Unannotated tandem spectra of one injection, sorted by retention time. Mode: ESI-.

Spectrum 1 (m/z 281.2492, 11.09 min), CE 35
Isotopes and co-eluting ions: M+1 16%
{"mass_to_charge": [281.247,96.959], "y": [1.00,0.01]}

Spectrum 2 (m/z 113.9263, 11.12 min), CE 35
{"mass_to_charge": [113.926,97.931,94.888,80.870], "y": [0.85,1.00,0.04,0.04]}

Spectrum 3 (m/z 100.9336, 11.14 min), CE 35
{"mass_to_charge": [100.933,91.256,89.526,83.930,80.529,71.479,69.173,56.634,53.864], "y": [1.00,0.17,0.22,0.37,0.20,0.20,0.17,0.21,0.20]}

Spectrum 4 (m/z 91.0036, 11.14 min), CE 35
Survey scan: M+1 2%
{"mass_to_charge": [71.275,64.341,63.022,62.946], "y": [0.74,0.81,0.84,1.00]}

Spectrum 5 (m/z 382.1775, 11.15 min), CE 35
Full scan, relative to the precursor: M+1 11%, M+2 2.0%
{"mass_to_charge": [382.174,364.163,338.185,320.174,297.151,117.928,116.928,101.933,100.933,100.925,99.925,85.938,84.938], "y": [1.00,0.03,0.07,0.02,0.02,0.26,0.49,0.07,0.14,0.05,0.10,0.05,0.11]}

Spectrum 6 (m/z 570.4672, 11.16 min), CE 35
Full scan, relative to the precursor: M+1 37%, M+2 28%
{"mass_to_charge": [570.463,524.495,524.330,502.292,483.253,453.310,392.234,391.232,375.179,305.247,255.231,223.205,152.995,133.992,132.978,130.943,104.002,97.090,78.958,75.008,58.977], "y": [0.46,0.50,0.17,0.45,0.07,0.07,0.26,0.18,0.07,1.00,0.10,0.07,0.35,0.06,0.07,0.07,0.07,0.06,0.13,0.11,0.06]}

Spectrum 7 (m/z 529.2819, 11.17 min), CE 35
{"mass_to_charge": [332.266,331.263,214.048], "y": [1.00,0.25,0.04]}

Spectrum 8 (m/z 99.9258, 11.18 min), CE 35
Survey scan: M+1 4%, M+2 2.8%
{"mass_to_charge": [99.925,84.558,75.940,57.198,54.986,51.200,51.084], "y": [1.00,0.14,0.11,0.12,0.10,0.09,0.10]}

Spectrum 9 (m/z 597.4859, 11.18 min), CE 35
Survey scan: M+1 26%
{"mass_to_charge": [553.394,551.534,551.485,550.482,529.311,503.465,332.266,331.263,315.048,297.261,296.258,283.238,281.248,271.228,253.216,241.011,226.225,225.221,152.995,100.933,78.958,61.988], "y": [0.04,0.03,1.00,0.05,0.50,0.06,0.70,0.23,0.03,0.03,0.04,0.03,0.17,0.04,0.03,0.06,0.06,0.07,0.12,0.04,0.06,0.82]}

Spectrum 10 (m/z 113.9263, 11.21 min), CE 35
{"mass_to_charge": [113.926,102.090,97.931,58.969], "y": [0.96,0.05,1.00,0.06]}

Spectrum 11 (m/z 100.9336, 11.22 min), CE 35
{"mass_to_charge": [100.933,82.094,72.943], "y": [1.00,0.31,0.29]}

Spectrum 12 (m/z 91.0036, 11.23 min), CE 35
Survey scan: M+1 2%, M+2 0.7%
{"mass_to_charge": [86.789,84.455,73.412,65.347,56.637,52.233,50.600], "y": [0.78,0.65,0.60,0.71,0.61,0.63,1.00]}

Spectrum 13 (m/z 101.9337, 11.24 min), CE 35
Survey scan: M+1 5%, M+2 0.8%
{"mass_to_charge": [82.466,58.560,57.910], "y": [0.92,0.87,1.00]}

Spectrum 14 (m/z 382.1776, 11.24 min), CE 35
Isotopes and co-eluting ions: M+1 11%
{"mass_to_charge": [382.174,338.184,336.335,320.176,297.791,297.150,277.336,190.127,117.928,116.928,101.933,100.933,100.925,99.925,87.979,85.938,84.938,81.881], "y": [1.00,0.09,0.03,0.02,0.02,0.04,0.02,0.02,0.29,0.47,0.07,0.13,0.05,0.10,0.02,0.04,0.10,0.02]}

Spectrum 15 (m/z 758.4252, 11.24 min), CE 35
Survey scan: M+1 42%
{"mass_to_charge": [61.988], "y": [1.00]}

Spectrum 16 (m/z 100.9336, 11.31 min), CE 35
{"mass_to_charge": [100.933,98.888,83.930,58.958], "y": [1.00,0.21,0.40,0.24]}

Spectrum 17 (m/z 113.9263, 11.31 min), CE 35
{"mass_to_charge": [113.926,97.931,72.898,61.907], "y": [0.96,1.00,0.04,0.03]}

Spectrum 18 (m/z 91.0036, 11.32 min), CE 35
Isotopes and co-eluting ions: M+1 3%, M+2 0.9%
{"mass_to_charge": [83.863,79.491,76.526,75.523,72.300,62.963], "y": [1.00,0.80,0.84,0.91,0.87,0.83]}

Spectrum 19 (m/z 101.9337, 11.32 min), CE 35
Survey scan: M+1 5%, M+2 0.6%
{"mass_to_charge": [98.731,69.696,58.335,52.814], "y": [0.96,1.00,0.80,0.78]}

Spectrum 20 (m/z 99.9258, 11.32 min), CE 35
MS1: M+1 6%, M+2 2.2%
{"mass_to_charge": [99.925,96.032,90.685,85.461,83.930,75.119,57.644,56.341], "y": [1.00,0.08,0.08,0.08,0.07,0.07,0.07,0.07]}

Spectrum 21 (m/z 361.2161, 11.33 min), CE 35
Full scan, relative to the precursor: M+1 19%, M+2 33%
{"mass_to_charge": [297.242,293.178,286.021,270.997,257.936,61.988], "y": [0.77,0.40,0.50,1.00,0.37,0.57]}

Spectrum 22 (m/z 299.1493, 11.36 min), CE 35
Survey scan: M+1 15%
{"mass_to_charge": [299.148,271.227,255.022,253.253,237.030,199.023,186.015,185.016,185.007,184.015,183.011], "y": [1.00,0.02,0.04,0.02,0.03,0.03,0.05,0.07,0.52,0.09,0.04]}

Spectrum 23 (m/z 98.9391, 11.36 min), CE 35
{"mass_to_charge": [86.503,67.242,58.683,57.764,56.019,51.606], "y": [1.00,0.94,0.86,0.92,0.99,0.95]}

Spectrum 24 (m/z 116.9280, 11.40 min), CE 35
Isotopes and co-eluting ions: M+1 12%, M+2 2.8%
{"mass_to_charge": [116.928,100.925,99.925], "y": [0.96,0.21,1.00]}

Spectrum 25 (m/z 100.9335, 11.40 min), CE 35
{"mass_to_charge": [100.933,83.930,59.981], "y": [1.00,0.65,0.19]}

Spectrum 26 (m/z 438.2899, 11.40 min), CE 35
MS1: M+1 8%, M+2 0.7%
{"mass_to_charge": [438.288,377.235,241.244,240.240,239.237,198.041,197.041,196.037,152.995,142.015,141.014,140.011,122.001,80.963,78.958], "y": [1.00,0.04,0.11,0.08,0.08,0.09,0.08,0.13,0.02,0.05,0.03,0.14,0.01,0.06,0.33]}

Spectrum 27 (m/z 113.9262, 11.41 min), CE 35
{"mass_to_charge": [113.926,105.205,97.931], "y": [0.79,0.03,1.00]}

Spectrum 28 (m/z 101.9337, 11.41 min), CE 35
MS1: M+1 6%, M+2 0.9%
{"mass_to_charge": [91.132,83.027,70.804,70.556,70.547,66.616,65.102,59.628,55.440], "y": [0.99,0.84,0.88,0.86,0.78,1.00,0.84,0.91,0.89]}

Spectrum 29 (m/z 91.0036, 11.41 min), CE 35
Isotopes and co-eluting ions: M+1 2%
{"mass_to_charge": [81.945,69.427,64.466,63.902,60.280,56.417,54.499], "y": [0.98,0.84,0.85,0.80,0.91,1.00,0.87]}

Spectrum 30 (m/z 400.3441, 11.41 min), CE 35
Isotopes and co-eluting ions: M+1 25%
{"mass_to_charge": [375.157,330.147,286.870,266.754,217.041,78.079,70.969,56.027], "y": [0.77,0.94,0.92,1.00,0.94,0.77,0.73,0.77]}

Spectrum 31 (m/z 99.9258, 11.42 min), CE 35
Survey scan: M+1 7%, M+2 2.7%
{"mass_to_charge": [99.925,95.783,92.353,86.521,85.310,72.338,69.324,67.000,66.418,58.867,58.824,52.327,50.628], "y": [1.00,0.06,0.07,0.07,0.07,0.05,0.06,0.07,0.06,0.06,0.06,0.05,0.06]}

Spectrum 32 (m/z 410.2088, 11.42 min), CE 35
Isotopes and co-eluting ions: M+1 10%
{"mass_to_charge": [410.206,392.195,366.216,348.206,325.183,117.928,116.928,101.933,100.933,100.925,99.925,85.938,84.938], "y": [1.00,0.03,0.05,0.02,0.02,0.22,0.38,0.06,0.13,0.04,0.07,0.04,0.09]}

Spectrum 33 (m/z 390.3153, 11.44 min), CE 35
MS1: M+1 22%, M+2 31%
{"mass_to_charge": [289.007,110.099,83.945,51.028], "y": [1.00,0.90,1.00,0.91]}

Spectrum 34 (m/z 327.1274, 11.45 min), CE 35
{"mass_to_charge": [327.126,299.258,283.136,281.248,185.007,116.928,100.933,99.925,84.938], "y": [0.57,1.00,0.08,0.08,0.10,0.73,0.17,0.07,0.15]}

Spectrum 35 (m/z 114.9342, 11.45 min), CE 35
{"mass_to_charge": [114.933,97.931,81.973,79.731,78.859,77.162,76.271,73.816,68.658,54.459,50.222], "y": [1.00,0.99,0.05,0.06,0.06,0.05,0.05,0.06,0.05,0.05,0.06]}

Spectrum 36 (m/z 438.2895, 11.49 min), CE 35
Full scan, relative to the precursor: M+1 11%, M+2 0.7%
{"mass_to_charge": [438.293,377.245,241.244,240.240,239.237,198.041,197.041,196.037,142.015,141.014,140.011,80.963,78.958], "y": [1.00,0.12,0.06,0.04,0.04,0.04,0.04,0.08,0.03,0.02,0.23,0.03,0.41]}

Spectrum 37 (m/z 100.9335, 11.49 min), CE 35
{"mass_to_charge": [100.933,83.930], "y": [1.00,0.39]}

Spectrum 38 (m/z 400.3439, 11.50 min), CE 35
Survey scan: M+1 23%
{"mass_to_charge": [290.867,280.689,186.947,124.894,98.076,75.015,53.037], "y": [0.99,1.00,0.92,0.82,0.84,0.88,0.82]}

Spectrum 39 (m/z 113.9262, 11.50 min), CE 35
{"mass_to_charge": [113.926,97.931,81.936,57.876], "y": [0.83,1.00,0.04,0.04]}

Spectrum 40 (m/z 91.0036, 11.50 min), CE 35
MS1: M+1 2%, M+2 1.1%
{"mass_to_charge": [85.734,77.248,61.278,57.545,53.282,52.020], "y": [1.00,0.88,0.79,0.83,0.83,0.80]}

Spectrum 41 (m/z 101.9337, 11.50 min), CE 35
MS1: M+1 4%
{"mass_to_charge": [94.918,92.043,63.009,50.950], "y": [1.00,0.85,1.00,0.86]}

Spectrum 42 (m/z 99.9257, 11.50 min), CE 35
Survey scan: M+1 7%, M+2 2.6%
{"mass_to_charge": [99.925,81.036,69.925,59.085], "y": [1.00,0.08,0.07,0.07]}

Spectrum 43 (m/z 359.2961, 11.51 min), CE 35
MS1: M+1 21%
{"mass_to_charge": [359.294,328.015,315.043,312.992,285.033,284.025,270.009,269.002,267.114,254.014], "y": [1.00,0.05,0.18,0.04,0.08,0.25,0.18,0.58,0.02,0.03]}

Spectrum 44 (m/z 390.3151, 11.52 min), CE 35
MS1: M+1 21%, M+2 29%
{"mass_to_charge": [331.073,268.043,254.222,240.060,150.828,91.015,60.088,55.037], "y": [0.93,0.91,0.90,0.94,0.85,1.00,0.80,0.90]}

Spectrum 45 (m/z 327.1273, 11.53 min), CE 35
{"mass_to_charge": [327.126,299.258,283.136,281.248,185.007,116.928,100.933,99.925,84.938], "y": [0.37,1.00,0.04,0.08,0.10,0.41,0.09,0.05,0.08]}

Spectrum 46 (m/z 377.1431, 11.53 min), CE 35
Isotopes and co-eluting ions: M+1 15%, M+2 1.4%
{"mass_to_charge": [377.141,359.130,341.121,315.141,309.279,309.172,309.151,116.928,104.928,100.933,99.925,96.959,84.938,83.930], "y": [0.91,0.15,0.09,0.05,0.45,0.06,0.06,1.00,0.03,0.40,0.51,0.04,0.16,0.04]}

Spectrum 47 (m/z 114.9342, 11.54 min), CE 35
{"mass_to_charge": [114.933,108.755,97.931,88.904], "y": [0.99,0.07,1.00,0.06]}

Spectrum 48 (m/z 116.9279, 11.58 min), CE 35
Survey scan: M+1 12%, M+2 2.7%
{"mass_to_charge": [116.928,100.925,99.925], "y": [0.97,0.26,1.00]}

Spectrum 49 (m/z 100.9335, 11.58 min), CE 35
{"mass_to_charge": [100.933,83.930], "y": [1.00,0.46]}

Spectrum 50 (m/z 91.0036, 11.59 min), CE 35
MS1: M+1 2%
{"mass_to_charge": [78.193,73.874,71.080,69.675,66.433,66.204,58.864,50.612], "y": [0.91,0.86,0.75,0.96,0.87,0.75,1.00,0.90]}

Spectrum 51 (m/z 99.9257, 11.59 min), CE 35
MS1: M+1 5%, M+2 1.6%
{"mass_to_charge": [99.925,70.973,69.553,66.350,65.896], "y": [1.00,0.08,0.08,0.07,0.08]}

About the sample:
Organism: Homo sapiens
Acquired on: Thermo Fusion Tribrid Orbitrap
Study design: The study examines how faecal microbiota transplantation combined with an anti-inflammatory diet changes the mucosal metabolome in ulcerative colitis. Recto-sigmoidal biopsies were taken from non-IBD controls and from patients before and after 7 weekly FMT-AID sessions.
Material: colon biopsy
Clinical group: ulcerative colitis
Treatment: before FMT-AID
Run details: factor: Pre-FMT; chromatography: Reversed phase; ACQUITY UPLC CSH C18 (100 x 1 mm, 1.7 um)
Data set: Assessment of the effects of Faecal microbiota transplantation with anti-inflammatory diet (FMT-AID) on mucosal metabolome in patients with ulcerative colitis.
